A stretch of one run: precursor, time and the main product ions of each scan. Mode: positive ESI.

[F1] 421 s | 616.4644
321.239|16; 318.212|24; 317.209|100; 215.177|4; 202.082|5; 153.087|7

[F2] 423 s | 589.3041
587.368|5; 467.246|7; 466.233|31; 464.213|12; 461.364|4; 455.981|5; 438.265|5; 395.226|4; 321.242|7; 318.213|5; 317.208|25; 303.174|17; 302.161|10; 301.153|100; 300.142|16; 299.139|89; 297.128|14; 293.214|16; 273.157|4; 217.069|4; 215.049|18; 214.047|53; 199.002|5; 185.133|6; 181.099|7; 180.101|86; 167.089|10; 148.003|8

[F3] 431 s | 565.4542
377.310|4; 361.305|5; 360.297|26; 359.295|100; 342.280|5; 341.285|20; 323.270|12; 263.202|8; 249.183|5; 245.225|7; 237.183|5; 235.170|6; 231.211|6; 223.170|6; 219.175|5; 217.190|5; 209.152|8; 205.193|7; 203.178|4; 195.139|17; 181.120|5; 177.164|5; 163.147|12; 155.108|4; 149.130|17; 135.116|6; 121.102|4

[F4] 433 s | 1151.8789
776.586|10; 775.579|18; 400.289|17; 399.286|100; 375.288|4

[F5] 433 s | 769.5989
491.230|5; 476.238|6; 429.321|9; 394.331|14; 391.204|5; 388.255|5; 371.289|7; 359.294|15; 358.281|30; 357.281|100; 339.276|8; 339.235|6; 338.237|5; 337.241|6; 321.261|6; 319.234|11; 297.234|6; 263.197|4; 247.174|6; 243.207|5; 237.230|6; 223.178|5; 221.135|6; 216.185|6; 209.152|5; 195.141|18; 187.092|5; 187.005|4; 177.164|7; 173.087|5; 166.094|5; 161.133|4; 161.106|5; 152.030|5; 151.076|5; 149.131|5

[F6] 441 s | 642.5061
347.277|10; 346.272|100; 320.225|7; 319.223|24

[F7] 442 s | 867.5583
546.351|4; 546.319|5; 460.362|5; 455.327|5; 391.198|11; 375.247|12; 365.273|4; 364.287|6; 245.128|15; 244.128|100; 244.076|5; 233.166|5; 208.055|5; 120.085|5

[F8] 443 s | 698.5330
376.251|7; 375.250|25; 347.275|22; 347.216|7; 346.271|100

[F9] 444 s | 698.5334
376.249|6; 375.251|24; 347.273|24; 347.222|8; 346.271|100

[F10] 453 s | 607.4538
607.460|100; 493.365|3; 418.292|4; 401.150|3; 391.114|3; 355.253|4; 338.233|11; 337.231|38; 293.197|4; 247.123|5; 245.189|4; 231.153|4; 193.120|4; 165.092|6; 149.097|4; 135.119|5; 119.075|3; 107.080|5; 97.090|4

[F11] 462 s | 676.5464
673.431|4; 659.283|4; 409.359|4; 379.271|9; 378.268|16; 377.267|78; 351.168|4; 341.233|5; 323.274|20; 322.272|100; 321.240|58; 319.222|4; 257.071|5

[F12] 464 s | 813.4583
460.342|4; 459.342|24; 458.257|8; 457.316|8; 435.363|5; 426.148|5; 414.165|6; 413.170|6; 393.269|9; 387.152|7; 378.277|18; 377.266|100; 377.211|7; 375.248|5; 338.274|10; 337.272|29; 327.203|4; 263.236|7; 245.205|4; 195.005|6; 153.130|5

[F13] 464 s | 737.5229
409.207|13; 385.273|6; 383.246|8; 381.261|5; 380.277|25; 379.273|100; 378.269|94; 378.216|7; 377.265|66; 337.271|15; 335.162|5; 264.239|5; 263.240|22; 245.225|8; 213.124|4; 207.177|5

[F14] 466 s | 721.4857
721.484|100; 719.491|7; 718.485|7; 705.455|6; 678.497|5; 469.222|5; 408.241|17; 407.239|41; 377.254|7; 369.300|5; 364.217|5; 363.253|13; 363.225|6; 349.222|6; 337.238|30; 320.264|6; 304.263|5; 279.237|6; 279.118|5; 246.130|5; 229.150|5; 222.141|5; 186.145|6; 179.031|6; 177.053|9; 163.152|5; 149.134|6

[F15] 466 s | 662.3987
662.401|47; 467.238|5; 378.274|18; 377.267|100; 365.219|5; 327.283|9; 310.255|7; 310.239|7; 309.244|15; 305.250|5; 275.180|4; 250.033|4; 199.178|4; 165.075|4; 163.053|4; 123.080|7

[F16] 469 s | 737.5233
413.199|5; 411.207|7; 409.205|8; 385.252|4; 381.277|5; 380.273|25; 379.272|53; 378.269|100; 377.267|53; 264.243|5; 263.235|8; 245.224|6; 149.132|5

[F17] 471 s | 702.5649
378.271|12; 377.265|44; 349.287|28; 348.286|100

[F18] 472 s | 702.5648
378.273|10; 377.267|48; 349.291|25; 348.287|100

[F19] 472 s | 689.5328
378.268|22; 377.265|100; 336.260|4; 335.256|23; 332.228|6; 331.221|5

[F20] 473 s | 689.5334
378.268|18; 377.266|100; 335.255|15; 331.220|6

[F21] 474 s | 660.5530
349.291|34; 349.240|5; 348.288|100; 348.211|4; 336.264|4; 335.256|18; 332.241|6

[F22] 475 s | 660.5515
657.435|7; 583.328|5; 450.319|5; 403.162|4; 387.251|4; 350.243|4; 349.294|29; 349.236|5; 348.290|100; 347.250|6; 336.256|10; 335.251|22; 333.228|6; 332.227|10; 331.219|13; 327.256|4; 323.198|6; 291.229|5; 278.205|5; 277.211|7; 276.103|5; 135.099|5; 121.097|4

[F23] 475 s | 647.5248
645.461|11; 631.419|6; 627.420|7; 589.291|7; 569.411|6; 472.384|8; 471.392|13; 374.197|5; 369.173|5; 365.262|6; 336.258|14; 335.254|100; 332.225|36; 331.226|34; 321.238|6; 285.182|5; 229.156|5; 217.171|5; 213.106|5; 206.044|7; 184.073|5; 148.118|7; 123.115|8; 121.098|10

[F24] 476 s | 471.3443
471.346|100; 455.306|5; 322.283|18; 321.276|71; 319.267|7; 301.260|5; 214.124|6; 194.195|4; 178.037|4; 175.107|6; 160.076|4

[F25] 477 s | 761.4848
761.483|100; 717.440|5; 673.476|3; 664.423|5; 485.316|3; 470.355|3; 400.194|4; 366.139|3; 319.195|4; 184.075|7; 182.088|5; 116.071|4

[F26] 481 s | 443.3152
229.128|4; 219.133|5; 206.127|6; 205.124|14; 192.109|5; 191.108|39; 190.095|5; 189.095|5; 187.107|5; 177.089|11; 165.092|5; 163.149|5; 163.076|6; 152.077|6; 151.075|100; 149.095|20; 135.082|9; 123.077|5; 121.102|6; 111.040|4; 95.084|7

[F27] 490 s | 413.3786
228.035|9; 215.176|4; 191.106|7; 190.132|12; 189.129|88; 181.110|4; 175.111|14; 174.102|8; 173.092|5; 166.094|6; 163.112|4; 152.083|5; 151.076|26; 150.100|10; 149.130|6; 149.096|100; 135.060|4; 133.104|6; 109.064|4; 105.066|6; 93.073|5

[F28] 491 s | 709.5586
380.284|11; 379.281|79; 354.269|20; 353.266|100; 353.211|6; 101.064|4

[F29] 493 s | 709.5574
381.285|4; 380.287|19; 379.283|89; 379.228|5; 377.264|5; 354.269|19; 353.266|100; 351.246|4; 349.277|4

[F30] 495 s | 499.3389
499.339|100; 496.339|6; 481.325|4; 351.195|4; 339.162|4; 336.357|5; 252.084|4; 228.047|4; 222.031|4; 206.060|4; 194.974|4; 187.068|5; 140.069|7; 97.104|4

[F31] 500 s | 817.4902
463.230|4; 462.294|5; 447.197|4; 446.201|4; 445.202|19; 416.189|4; 415.187|9; 389.176|19; 380.283|33; 379.281|100

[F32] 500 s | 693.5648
380.285|13; 379.283|57; 339.283|4; 338.275|22; 337.272|100

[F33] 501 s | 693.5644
380.286|12; 379.282|62; 338.274|21; 337.270|100

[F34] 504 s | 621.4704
621.467|100; 559.019|3; 558.015|20; 541.005|8; 540.001|44; 477.994|13; 475.994|13; 455.988|10; 455.732|3; 437.354|3; 415.974|13; 413.982|8; 393.973|11; 391.977|4; 373.975|4; 371.966|3; 351.965|5; 349.954|5; 338.238|12; 337.235|52; 337.175|4; 333.943|4; 331.947|8; 329.963|3; 310.995|4; 308.937|3; 308.224|6; 307.220|10; 289.936|3; 288.940|6; 287.938|3; 252.167|3; 186.960|3; 145.103|4; 125.994|4; 109.103|3

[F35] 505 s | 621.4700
621.472|100; 558.014|14; 541.001|4; 540.007|49; 495.999|4; 477.987|13; 475.992|13; 455.987|14; 415.966|8; 413.976|5; 411.985|2; 395.972|3; 393.969|11; 391.984|2; 374.029|2; 353.958|3; 352.954|2; 351.960|5; 338.239|14; 337.237|48; 333.946|3; 331.959|6; 308.226|3; 307.227|11; 292.924|3; 291.946|3; 290.927|5; 280.218|2; 269.998|3; 265.951|2; 235.212|2; 231.914|2; 212.920|2; 209.152|3; 125.989|2; 82.987|2

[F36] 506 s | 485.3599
485.359|100; 351.188|5; 187.033|8; 184.077|5; 145.066|5

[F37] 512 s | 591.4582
591.459|100; 322.240|9; 321.241|40; 321.174|3; 313.275|3; 310.305|3; 304.313|3; 295.204|2; 295.154|2; 294.210|5; 293.208|37; 245.224|3; 242.848|2; 187.142|3; 148.120|3; 135.116|5; 102.069|3; 95.087|4

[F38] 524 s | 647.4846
647.489|17; 645.469|17; 367.254|9; 338.242|14; 337.234|100; 337.032|6; 334.230|5; 333.242|21; 262.229|6; 234.163|6; 227.155|5; 193.964|6; 135.118|5; 119.086|5

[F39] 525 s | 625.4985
623.028|36; 622.029|100; 621.937|5; 559.023|5; 558.029|5; 541.001|5; 540.004|15; 477.994|8; 475.989|8; 349.120|6; 123.115|5

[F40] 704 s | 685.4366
685.436|100; 665.469|2; 334.060|2; 226.946|4; 218.908|2; 216.927|3; 211.059|2; 200.954|2; 158.967|3; 132.988|3; 80.954|2

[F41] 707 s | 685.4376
685.435|100; 560.494|1; 350.165|1; 300.980|1; 256.985|1; 243.061|1; 226.952|2; 218.915|1; 158.961|1

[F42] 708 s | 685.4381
685.439|100; 552.147|1; 411.025|1; 245.026|1; 227.954|1; 226.951|2; 218.918|2; 216.923|1; 204.987|1; 158.964|1

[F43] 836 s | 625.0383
623.033|26; 622.029|100; 540.005|16; 477.992|6

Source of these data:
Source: Mus musculus
MS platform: maXis
Preparation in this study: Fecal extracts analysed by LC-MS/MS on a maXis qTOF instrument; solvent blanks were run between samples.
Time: before antibiotics
Method: maXis qTOF, LC-MS/MS
Material: feces
Treatment: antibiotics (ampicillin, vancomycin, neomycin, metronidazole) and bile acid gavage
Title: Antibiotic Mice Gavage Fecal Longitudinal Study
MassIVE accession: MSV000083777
